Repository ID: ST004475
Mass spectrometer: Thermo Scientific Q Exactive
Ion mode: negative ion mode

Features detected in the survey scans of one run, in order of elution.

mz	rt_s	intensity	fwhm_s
243.010	481	1.4e5	555
123.858	481	1.3e5	6
125.855	481	9.8e4	8
83.001	481	5.1e4	10
118.994	481	3.6e4	10
162.960	481	1.1e5	61
123.946	482	1.3e5	5
394.135	483	3.0e4	7
270.942	483	6.7e4	60
188.939	483	4.3e4	60
204.971	484	1.6e5	66
228.932	484	8.5e4	55
345.016	486	2.8e4	52
132.965	488	6.7e4	5
122.025	489	6.1e4	14
294.904	490	3.9e4	44
203.869	490	3.0e4	59
83.049	490	5.9e4	14
203.930	490	3.8e4	47
352.946	490	3.0e4	76
242.176	491	7.9e4	121
144.975	492	3.4e4	57
123.947	493	1.4e5	2
125.945	493	1.1e5	2
171.848	493	4.4e4	118
175.036	493	3.1e4	7
259.119	493	1.2e5	166
167.851	493	1.0e5	128
289.129	493	3.7e4	129
334.896	494	2.9e4	29
83.001	495	6.0e4	13
141.071	496	2.9e5	3
84.028	496	1.4e5	557
413.124	497	5.9e4	7
206.058	497	5.3e4	5
403.556	498	1.5e5	7
219.562	498	3.4e4	6
383.052	498	2.9e4	7
304.115	498	5.2e4	8
382.550	499	9.3e4	7
125.855	500	1.0e5	11
217.108	500	4.8e4	47
132.966	500	4.0e4	10
100.986	501	2.9e4	65
125.945	501	1.1e5	13
178.815	501	5.8e4	61
124.899	501	5.0e4	124
202.029	501	4.3e4	37
84.022	501	3.3e4	196
226.801	502	1.8e5	64
172.961	502	3.9e4	72
83.001	502	5.3e4	10
173.045	504	1.0e5	182
282.948	504	6.8e4	8
98.956	504	1.7e5	7
200.945	504	1.6e5	9
136.862	504	1.1e5	70
138.860	504	7.5e4	58
118.942	504	6.7e4	8
216.909	504	3.2e4	4
224.906	504	3.2e4	7
178.963	505	1.0e5	6
228.799	505	5.0e4	55
240.938	505	3.1e4	7
140.964	505	3.1e5	7
245.845	505	1.5e5	62
98.964	505	4.0e4	5
97.960	505	3.2e4	7
123.947	506	1.4e5	3
123.859	506	1.3e5	11
125.945	506	1.1e5	3
121.072	506	3.2e4	23
122.033	507	1.8e5	8
83.049	507	5.2e4	17
119.076	507	4.3e4	22
182.920	507	4.3e4	26
156.912	507	5.5e4	56
249.840	507	5.5e4	61
122.025	507	4.9e4	2
123.946	508	1.2e5	6
182.922	510	8.8e4	31
232.975	510	3.4e4	89
122.025	510	5.5e4	8
310.935	510	3.7e4	59
123.858	511	1.4e5	7
125.854	511	1.1e5	7
110.985	511	1.0e5	11
120.987	511	3.3e4	141
122.033	512	1.9e5	7
217.836	512	1.8e5	137
275.114	512	3.1e4	92
283.029	512	2.9e4	61
115.004	513	1.9e5	4
202.026	513	7.7e4	49
123.947	513	1.2e5	6
125.946	513	9.2e4	6
83.049	513	4.3e4	4
141.069	514	5.2e4	2
123.858	515	1.3e5	6
83.050	515	3.5e4	3
383.052	516	1.3e5	8
766.107	516	3.2e4	7
140.963	517	3.2e5	3
134.866	517	2.5e5	32
606.074	517	3.0e5	7
346.056	517	2.7e5	10
115.004	517	1.6e5	5
302.533	517	7.9e4	7
219.562	517	7.2e4	7
628.056	518	4.3e4	8
123.946	519	1.3e5	4
125.945	519	9.8e4	4
83.049	519	4.7e4	5
121.073	519	3.1e4	81
140.963	520	3.4e5	3
171.006	521	1.8e5	9
123.858	521	1.3e5	6
125.855	521	9.8e4	9
105.038	521	4.8e4	74
125.854	522	1.0e5	6
118.993	522	4.6e4	10
684.084	522	3.9e4	10
218.006	522	1.5e5	53
179.038	523	2.3e5	11
333.059	523	2.3e5	7
154.062	523	1.9e5	72
270.003	523	1.7e5	51
744.105	523	4.5e4	8
148.950	523	5.1e4	40
540.053	525	1.3e5	10
159.887	525	5.2e4	58
220.996	525	4.7e4	45
217.072	525	4.4e4	14
123.947	525	1.3e5	7
125.945	525	9.8e4	7
151.026	525	6.1e4	36
123.858	526	1.3e5	5
156.998	526	4.2e4	4
119.077	526	4.0e4	6
240.876	526	3.4e4	51
92.025	526	6.4e4	67
158.082	527	3.3e4	109
182.922	528	1.1e5	22
203.023	528	8.4e4	52
119.077	528	4.6e4	22
256.996	528	4.6e4	51
121.039	528	3.8e4	60
141.070	529	3.4e5	7
174.992	529	2.6e5	58
247.843	529	1.5e5	62
123.946	529	1.2e5	4
125.945	529	9.6e4	4
156.998	529	4.2e4	2
122.033	529	1.9e5	138
238.877	529	1.5e5	57
337.001	529	3.8e4	14
229.012	529	3.6e4	10
180.923	530	3.1e5	24
105.955	530	2.6e5	32
161.936	530	6.9e4	14
118.927	530	3.6e4	20
294.904	530	2.8e4	18
123.858	531	1.1e5	4
299.006	531	9.3e4	51
125.855	531	8.6e4	7
179.919	531	7.8e4	29
83.001	531	4.4e4	7
118.993	531	4.2e4	26
156.945	531	3.6e4	22
156.998	532	3.8e4	2
141.070	532	3.4e5	2
613.140	532	5.9e4	5
323.029	532	5.4e4	11
236.879	533	1.6e5	58
144.916	533	7.9e4	21
142.925	533	3.1e4	14
204.971	534	1.4e5	38
184.919	534	4.7e4	14
125.855	534	5.7e4	7
141.071	535	3.1e5	5
105.955	535	2.4e5	13
129.019	535	2.5e5	22
156.998	535	3.9e4	5
100.926	536	8.3e4	23
106.041	537	1.3e5	105
187.905	537	8.2e4	21
132.982	537	6.3e4	46
97.931	537	4.0e4	22
181.917	537	3.6e4	25
83.001	537	3.5e4	13
118.994	537	3.4e4	13
587.029	537	7.8e4	7
141.921	537	4.3e4	17
165.019	539	2.1e5	17
182.922	539	6.4e4	4
141.071	540	2.6e5	4
123.947	540	6.4e4	11
125.946	540	4.9e4	11
205.072	542	1.2e5	10
175.061	542	1.2e5	66
